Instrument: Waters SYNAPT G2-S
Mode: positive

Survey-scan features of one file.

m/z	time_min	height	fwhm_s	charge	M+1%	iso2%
173.870	1.07	2.8e2	15	-	-	-
274.050	1.07	2.8e2	24	-	-	-
324.861	1.07	2.7e2	69	-	-	-
251.914	1.07	2.3e2	15	-	-	-
89.940	1.10	1.7e3	43	-	-	-
275.888	1.10	1.6e3	43	-	-	-
107.950	1.10	9.5e2	49	-	-	-
171.993	1.10	6.1e2	15	-	-	-
248.900	1.10	5.0e2	73	-	-	-
262.857	1.10	4.7e2	38	-	-	-
382.838	1.10	3.7e2	23	-	-	-
240.888	1.10	3.7e2	14	-	-	-
274.899	1.10	3.5e2	71	-	-	-
453.784	1.10	3.2e2	28	-	-	-
135.945	1.10	3.2e2	24	-	-	-
392.814	1.10	3.0e2	32	-	-	-
172.942	1.10	2.5e2	24	-	-	-
224.948	1.10	2.5e2	47	-	-	-
225.886	1.10	2.4e2	17	-	-	-
111.023	1.10	2.0e2	10	-	-	-
114.966	1.13	1.4e3	72	-	-	-
195.912	1.13	9.4e2	36	-	-	-
230.889	1.13	8.1e2	109	-	-	-
235.869	1.13	5.8e2	36	-	-	-
185.929	1.13	5.4e2	10	-	-	-
259.854	1.13	4.8e2	28	-	-	-
267.898	1.13	4.2e2	36	-	-	-
297.872	1.13	3.4e2	28	-	-	-
78.997	1.13	3.2e2	38	-	-	-
201.865	1.13	2.9e2	29	-	-	-
153.957	1.13	2.6e2	28	-	-	-
273.891	1.13	2.3e2	28	-	-	-
213.922	1.17	8.4e2	40	-	-	-
148.962	1.17	6.2e2	21	-	-	-
243.884	1.17	4.4e2	26	-	-	-
260.894	1.17	4.2e2	47	-	-	-
305.857	1.17	3.9e2	13	-	-	-
202.895	1.17	3.6e2	26	-	-	-
222.112	1.17	2.9e2	19	-	-	-
190.933	1.20	1.3e3	43	-	-	-
